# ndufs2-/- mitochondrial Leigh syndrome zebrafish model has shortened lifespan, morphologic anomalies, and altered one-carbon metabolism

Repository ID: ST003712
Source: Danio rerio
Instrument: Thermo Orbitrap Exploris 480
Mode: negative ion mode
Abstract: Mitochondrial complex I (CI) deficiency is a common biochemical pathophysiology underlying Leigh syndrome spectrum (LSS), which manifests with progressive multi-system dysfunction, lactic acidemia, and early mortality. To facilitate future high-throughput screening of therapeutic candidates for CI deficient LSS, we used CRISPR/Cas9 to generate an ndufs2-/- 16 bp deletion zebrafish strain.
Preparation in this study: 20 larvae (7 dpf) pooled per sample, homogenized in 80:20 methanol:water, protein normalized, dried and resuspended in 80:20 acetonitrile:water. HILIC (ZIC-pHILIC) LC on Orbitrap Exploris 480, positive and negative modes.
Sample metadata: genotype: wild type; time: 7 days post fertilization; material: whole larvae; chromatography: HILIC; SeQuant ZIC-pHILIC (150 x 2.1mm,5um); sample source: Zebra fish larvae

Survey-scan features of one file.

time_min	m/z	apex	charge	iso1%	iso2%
0.60	134.895	2.8e6	-	-	-
0.62	128.010	7.0e6	-	-	-
0.65	135.945	9.5e6	-	-	-
0.69	94.981	3.5e6	-	-	-
0.69	96.970	2.5e6	-	-	-
0.72	172.958	2.4e6	-	-	-
0.74	128.010	1.6e7	-	-	-
0.74	116.929	1.2e7	-	-	-
0.74	135.945	9.5e6	1	4	40
0.79	509.331	1.2e7	1	28	5
0.79	603.477	4.2e6	1	35	29
0.79	865.504	3.3e6	1	67	-
0.79	465.305	2.6e6	1	29	-
0.81	339.200	5.0e7	1	17	4
0.81	748.523	7.1e6	1	27	8
0.81	671.269	5.4e6	1	32	31
0.81	281.249	4.4e6	-	-	-
0.81	293.180	3.9e6	1	13	-
0.81	631.509	3.2e6	-	-	-
0.81	775.551	3.2e6	1	39	-
0.81	774.538	3.1e6	1	23	-
0.81	423.128	2.8e6	1	19	-
0.81	695.313	2.2e6	1	29	-
0.84	311.169	1.4e8	1	19	5
0.84	325.185	1.0e8	1	19	4
0.84	417.323	6.5e7	1	23	3
0.84	128.010	3.1e7	1	3	1
0.84	372.276	3.0e7	1	28	4
0.84	309.175	2.5e6	1	18	35
0.84	421.310	2.4e6	1	28	35
0.86	393.278	8.3e7	1	23	32
0.86	349.275	4.7e6	1	29	-
0.89	327.234	3.2e8	1	24	2
0.89	400.307	7.2e7	1	23	2
0.89	297.154	5.5e7	1	17	4
0.89	389.291	4.7e7	1	19	2
0.89	365.247	4.1e7	1	17	27
0.89	372.276	3.9e7	1	21	3
0.89	329.249	2.1e7	1	23	2
0.89	747.519	2.1e7	1	10	6
0.89	265.148	1.9e7	1	16	6
0.89	762.509	1.7e7	1	48	14
0.89	746.515	1.6e7	-	-	-
0.89	303.234	1.6e7	1	21	-
0.89	790.541	1.5e7	1	45	8
0.89	605.407	4.1e6	1	28	-
0.89	834.510	4.1e6	1	51	-
0.89	847.562	3.4e6	1	48	-
0.91	283.265	1.2e8	1	21	2
0.93	303.234	1.7e7	1	20	-
0.96	255.233	8.2e7	1	17	1
0.96	281.249	2.9e7	1	19	-
0.96	301.218	1.5e7	1	18	2
0.96	279.234	6.6e6	1	17	-
0.96	332.191	2.7e6	1	20	-
0.96	363.210	2.6e6	1	35	37
0.98	251.096	7.2e7	1	10	4
0.98	858.523	4.5e6	-	-	-
0.98	808.514	3.5e6	-	-	-
1.03	255.233	6.5e7	1	1	1
1.03	400.307	2.6e7	-	-	-
1.03	400.180	1.7e7	1	16	-
1.03	135.945	4.8e6	-	-	-
1.03	344.154	4.1e6	1	21	-
1.03	98.395	3.3e6	-	-	-
1.05	834.531	1.4e8	1	50	11
1.05	885.552	1.2e8	1	50	14
1.05	515.306	6.8e7	-	-	-
1.05	883.536	6.5e7	1	50	-
1.05	909.551	5.2e7	1	52	12
1.05	881.520	2.1e7	1	49	-
1.05	857.520	2.0e7	1	47	11
1.05	330.139	1.6e7	1	15	6
1.05	878.499	1.5e7	1	50	13
1.05	806.499	1.2e7	1	42	-
1.05	447.135	1.1e7	-	-	-
1.05	810.531	8.3e6	1	42	13
1.05	855.504	7.7e6	1	52	-
1.05	808.515	7.4e6	1	49	-
1.05	593.373	6.9e6	2	78	-
1.05	801.578	6.5e6	1	47	13
1.05	92.726	5.8e6	-	-	-
1.05	871.536	4.8e6	1	36	13
1.05	862.563	3.6e6	-	-	-
1.05	907.536	3.5e6	1	36	-
1.05	863.566	3.2e6	1	21	23
1.05	861.551	3.2e6	-	-	-
1.05	606.381	2.9e6	-	-	-
1.05	818.593	2.9e6	1	57	16
1.05	848.546	2.9e6	1	56	-
1.05	92.838	2.7e6	-	-	-
1.05	98.171	2.7e6	-	-	-
1.05	820.515	2.7e6	1	69	-
1.05	833.519	2.7e6	-	-	-
1.05	899.567	2.6e6	1	41	-
1.05	895.536	2.6e6	1	63	-
1.05	837.540	2.5e6	1	49	14
1.05	794.549	2.3e6	1	51	42
1.05	98.507	2.3e6	-	-	-
1.05	592.365	2.3e6	2	59	-
1.05	529.321	2.3e6	1	34	-
1.08	745.524	3.9e6	1	23	-
1.10	400.181	1.5e7	1	21	5
1.10	401.311	4.3e6	-	-	-
1.10	607.389	2.3e6	2	79	-
1.12	426.196	4.9e6	1	38	-
1.12	316.123	2.9e6	1	13	-
1.12	278.144	2.9e6	1	14	-
1.12	293.176	2.6e6	-	-	-
1.12	297.148	2.4e6	-	-	-
1.15	515.306	1.1e8	-	-	-
1.17	350.201	3.1e6	1	21	-
1.20	302.107	2.8e6	-	-	-
1.22	483.274	5.1e6	1	30	-
1.22	513.290	4.7e6	1	29	24
1.22	461.250	4.5e6	2	75	-
1.22	264.128	3.5e6	1	15	-
1.24	515.306	1.8e8	1	30	4
1.24	788.546	9.4e6	1	41	12
1.24	346.133	9.3e6	1	17	-
1.24	744.520	8.9e6	-	-	-
1.24	760.515	7.1e6	1	34	9
1.24	262.112	7.1e6	1	11	-
1.24	810.531	6.9e6	-	-	-
1.24	348.185	5.9e6	1	20	-
1.24	360.149	5.5e6	1	14	-
1.24	348.149	3.7e6	1	16	-
1.24	171.139	3.0e6	-	-	-
1.24	442.191	2.9e6	1	20	-
1.24	786.531	2.6e6	-	-	-
1.27	346.170	5.2e6	1	17	-
1.27	376.144	3.7e6	1	21	-
1.27	582.379	2.6e6	-	-	-
1.29	236.079	1.3e7	-	-	-
1.29	188.112	7.5e6	1	9	-
1.29	334.170	4.2e6	-	-	-
1.29	492.347	3.5e6	-	-	-
1.32	128.010	1.3e7	-	-	-
1.32	157.124	1.0e7	1	9	-
1.32	481.314	1.0e7	-	-	-
1.32	250.112	6.8e6	1	9	-
1.34	531.300	2.6e8	-	-	-
1.34	533.296	1.2e7	-	-	-
1.36	462.258	6.3e6	2	50	-
1.36	503.208	6.3e6	1	28	-
1.36	248.097	5.1e6	-	-	-
1.36	565.363	4.2e6	1	34	-
1.36	463.266	3.8e6	-	-	-
1.36	449.250	2.8e6	-	-	-
1.36	530.303	2.4e6	-	-	-
1.36	538.335	2.3e6	-	-	-
1.39	384.149	1.8e7	1	25	6
1.39	464.315	1.3e7	-	-	-
1.39	524.280	6.8e6	-	-	-
1.39	350.165	5.1e6	1	13	-
1.39	508.342	4.8e6	-	-	-
1.39	267.091	4.7e6	1	16	-
1.39	89.025	2.3e6	-	-	-
1.44	1054.665	4.7e6	-	-	-
1.44	654.384	4.7e6	1	33	-
1.44	221.082	4.0e6	-	-	-
1.44	546.320	3.8e6	-	-	-
1.44	494.326	2.6e6	-	-	-
1.46	135.945	5.1e6	-	-	-
1.46	320.154	4.6e6	-	-	-
1.46	461.250	4.1e6	1	20	-
1.46	416.139	3.2e6	-	-	-
1.46	465.319	2.8e6	-	-	-
1.48	531.274	5.4e6	1	41	-
1.48	248.582	5.0e6	-	-	-
1.48	535.311	4.3e6	-	-	-
1.48	340.100	2.8e6	-	-	-
1.48	531.333	2.6e6	-	-	-
1.48	583.347	2.3e6	1	48	-
1.51	545.316	8.1e6	-	-	-
1.51	334.134	3.7e6	-	-	-
1.51	226.777	3.6e6	-	-	-
1.51	342.240	3.5e6	-	-	-
1.51	318.102	3.2e6	-	-	-
1.51	1055.669	3.1e6	-	-	-
1.51	318.139	2.8e6	-	-	-
1.53	531.301	7.1e9	1	31	5
1.53	529.285	4.8e7	1	32	109
1.53	498.291	3.0e7	1	25	5
1.53	1012.618	2.8e7	1	41	9
1.53	532.291	1.7e7	-	-	-
1.53	1026.634	1.5e7	1	64	19
1.53	532.317	1.3e7	-	-	-
1.53	132.826	1.2e7	-	-	-
1.53	255.088	9.0e6	2	25	-
1.53	437.288	7.5e6	-	-	-
1.53	532.314	7.4e6	-	-	-
1.53	400.144	7.4e6	1	23	-
1.53	306.139	5.3e6	-	-	-
1.53	132.825	4.8e6	-	-	-
1.53	308.154	3.9e6	-	-	-
1.53	1063.608	3.7e6	1	45	-
1.53	133.077	3.3e6	-	-	-
1.53	968.592	3.0e6	1	54	-
1.53	236.097	2.4e6	-	-	-
1.53	530.438	2.3e6	-	-	-
1.56	984.587	6.3e6	1	95	-
1.56	517.285	5.2e6	1	48	-
1.56	332.118	5.2e6	-	-	-
1.56	527.269	4.3e6	-	-	-
1.56	362.165	3.4e6	-	-	-
1.56	234.081	3.4e6	-	-	-
1.56	364.181	3.0e6	-	-	-
1.56	352.180	3.0e6	-	-	-
1.58	249.079	1.1e7	2	43	-
1.58	366.160	4.3e6	-	-	-
1.58	497.168	3.8e6	-	-	-
1.60	524.301	1.5e8	1	25	2
1.60	248.081	1.4e8	2	26	-
1.60	547.296	2.8e7	1	29	-
1.60	207.013	2.8e7	-	-	-
1.60	241.073	2.3e7	-	-	-
1.60	568.269	1.8e7	1	34	-
1.60	599.321	1.7e7	1	25	-
1.60	222.081	1.2e7	-	-	-
1.60	545.280	1.1e7	1	24	-
1.60	266.589	9.9e6	-	-	-
1.60	552.332	8.8e6	1	21	-
1.60	437.268	7.7e6	1	25	-
1.60	364.144	5.3e6	-	-	-
1.60	294.139	5.2e6	-	-	-
1.60	480.274	4.6e6	-	-	-
1.60	234.065	4.6e6	-	-	-
1.60	288.055	3.5e6	-	-	-
1.60	519.204	3.3e6	-	-	-
1.60	247.073	3.1e6	-	-	-
1.60	538.316	3.0e6	-	-	-
1.60	292.123	2.4e6	-	-	-
1.60	423.207	2.4e6	-	-	-
1.60	570.285	2.3e6	-	-	-
1.63	242.050	3.4e7	-	-	-
1.63	514.286	3.0e7	1	25	-
1.63	290.107	2.7e7	-	-	-
1.63	264.092	2.1e7	-	-	-
1.63	252.573	1.2e7	2	19	-
1.63	243.172	8.0e6	-	-	-
1.63	278.107	5.2e6	-	-	-
1.63	242.177	5.1e6	-	-	-
1.63	470.263	4.1e6	-	-	-
1.63	175.098	3.6e6	-	-	-
1.63	510.285	2.8e6	1	26	-
1.63	171.103	2.7e6	-	-	-
1.63	362.128	2.7e6	-	-	-
1.65	480.310	1.4e8	1	24	2
1.65	452.279	8.9e7	1	23	2
1.65	436.284	2.7e7	-	-	-
1.65	229.156	1.2e7	-	-	-
1.65	496.269	1.0e7	1	19	-
1.65	466.295	7.3e6	1	23	-
1.65	478.295	5.5e6	1	30	-
1.65	330.204	3.7e6	-	-	-
1.65	173.119	2.6e6	-	-	-
1.65	438.300	2.5e6	-	-	-
1.67	537.332	8.1e6	-	-	-
1.70	98.949	2.8e7	-	-	-
1.70	554.347	4.8e6	1	29	6
1.72	100.946	8.8e6	-	-	-
1.91	128.010	9.6e6	-	-	-
1.98	128.010	1.1e7	-	-	-
2.03	525.304	4.5e6	-	-	-
2.15	128.010	1.3e7	-	-	-
2.25	128.010	1.9e7	-	-	-
2.27	524.300	2.0e7	-	-	-
2.27	115.040	4.0e6	-	-	-
2.39	481.314	1.1e7	-	-	-
2.39	525.304	8.2e6	-	-	-
2.39	532.304	4.4e6	-	-	-
2.44	115.040	5.3e6	-	-	-
2.63	524.301	3.2e7	-	-	-
2.63	325.185	2.9e6	-	-	-
2.65	114.937	2.2e6	-	-	-
2.70	128.011	3.3e7	-	-	-
2.70	135.945	3.7e6	-	-	-
2.70	185.010	2.8e6	1	9	-
2.72	94.981	2.3e6	-	-	-
2.80	128.011	3.6e7	-	-	-
2.96	135.945	3.5e6	-	-	-
2.99	525.304	7.1e6	-	-	-
3.01	265.149	3.0e6	-	-	-
3.03	128.011	3.7e7	-	-	-
3.11	124.992	6.2e6	1	4	6
3.13	85.005	2.5e6	-	-	-
3.25	531.301	3.4e6	-	-	-
3.27	121.030	8.4e6	-	-	-
3.27	172.958	2.5e6	-	-	-
3.34	121.030	1.3e7	-	-	-
3.49	121.030	3.0e7	-	-	-
3.51	128.011	3.9e7	1	4	-
3.58	128.011	4.4e7	-	-	-
3.58	122.033	2.3e6	1	4	-
3.63	117.056	5.3e6	-	-	-
3.65	121.030	3.1e7	-	-	-
3.68	128.011	3.8e7	-	-	-
3.72	279.010	3.1e6	1	7	-
3.77	128.010	4.4e7	-	-	-
3.77	117.056	7.1e6	-	-	-
3.84	248.974	2.9e7	1	2	-
3.84	121.030	2.2e7	-	-	-
4.01	128.010	2.1e7	-	-	-
4.01	121.030	1.3e7	-	-	-
4.06	128.010	1.8e7	-	-	-
4.08	117.056	6.5e6	-	-	-
4.20	133.992	2.6e6	1	4	4
4.22	128.011	1.3e7	-	-	-
4.46	525.304	2.3e6	-	-	-
4.63	234.064	2.4e6	-	-	-
4.66	84.951	3.6e6	-	-	-
4.68	295.089	1.0e7	-	-	-
4.70	255.234	1.5e7	-	-	-
4.70	145.015	1.3e7	1	6	2
4.70	284.268	2.6e6	-	-	-
4.70	127.004	2.5e6	-	-	-
4.73	82.954	2.3e7	-	-	-
4.73	376.088	2.4e6	1	17	-
4.73	188.898	2.3e6	-	-	-
4.78	295.088	1.6e7	-	-	-
4.78	378.046	1.1e7	1	11	33
4.78	145.015	9.9e6	-	-	-
4.78	135.032	6.7e6	-	-	-
4.78	327.024	4.1e6	1	10	30
4.78	295.082	2.5e6	-	-	-
4.80	84.951	6.9e6	-	-	-
4.82	236.079	1.1e7	-	-	-
4.82	589.177	1.0e7	1	21	4
4.82	128.010	6.6e6	-	-	-
4.85	294.085	1.3e8	-	-	-
4.85	135.032	2.4e7	1	6	-
4.85	243.063	3.8e6	1	12	2
4.87	234.064	5.8e6	-	-	-
4.87	279.040	2.4e6	1	14	28
4.90	135.032	2.7e7	1	5	-
4.92	531.172	4.4e6	1	21	-
4.92	159.067	2.3e6	1	8	-
4.99	236.079	4.4e7	1	10	1
4.99	135.032	2.3e7	-	-	-
4.99	165.023	1.1e7	1	6	5
4.99	128.010	6.9e6	-	-	-
4.99	473.166	2.6e6	1	19	-
5.01	175.025	2.9e6	1	6	-
5.09	103.040	6.5e6	-	-	-
5.09	141.017	5.9e6	-	-	-
5.11	87.009	3.5e6	-	-	-
5.13	128.011	5.9e6	-	-	-
5.13	141.017	5.0e6	-	-	-
5.13	115.040	3.1e6	1	5	-
5.18	87.009	8.2e6	1	3	1
5.23	141.017	5.4e6	-	-	-
5.23	231.550	2.5e6	2	23	-
5.25	234.064	3.2e7	1	10	1
5.25	128.010	6.0e6	-	-	-
5.28	141.017	5.2e6	-	-	-
5.30	115.004	4.1e6	1	5	-
5.32	195.034	3.4e6	-	-	-
5.42	195.034	1.0e7	1	7	4
5.42	141.017	6.9e6	-	-	-
5.42	101.025	3.2e6	-	-	-
5.44	164.072	2.0e7	1	0	1
5.47	170.021	2.6e6	1	5	-
5.49	164.072	4.1e7	1	0	1
5.51	128.010	7.6e6	-	-	-
5.51	165.075	4.2e6	1	5	-
5.51	129.020	3.8e6	1	5	-
5.54	130.088	4.5e6	-	-	-
5.54	176.093	2.8e6	-	-	-
5.59	218.104	8.2e6	-	-	-
5.59	267.074	3.9e6	1	10	-
5.59	146.966	2.5e6	-	-	-
5.61	210.089	8.8e6	1	13	-
5.61	176.093	4.1e6	1	8	-
5.61	357.102	2.8e6	1	16	5
5.63	130.088	1.4e7	1	6	-
5.63	284.268	2.7e6	-	-	-
5.68	281.100	2.7e6	1	10	-
5.71	218.104	3.0e7	1	0	1
5.71	128.011	6.7e6	-	-	-
5.71	219.107	3.1e6	1	3	-
5.75	254.016	3.4e6	1	8	-
5.78	141.017	7.0e6	-	-	-
5.85	141.017	7.1e6	-	-	-
5.85	226.997	6.2e6	1	7	34
5.85	89.025	2.6e6	-	-	-
5.90	203.104	5.0e6	1	9	-
5.90	150.042	2.7e6	-	-	-
5.97	201.026	2.9e6	-	-	-
5.99	141.017	8.2e6	-	-	-
6.01	283.265	1.4e7	-	-	-
6.01	101.025	5.5e6	-	-	-
6.01	323.074	2.3e6	1	12	-
6.04	150.042	3.7e7	1	6	-
6.04	248.974	8.5e6	-	-	-
6.04	160.062	5.5e6	1	6	-
6.06	89.025	9.2e7	1	0	1
6.06	150.042	4.0e7	1	4	-
6.06	187.042	1.5e7	1	7	-
6.06	186.046	3.5e6	-	-	-
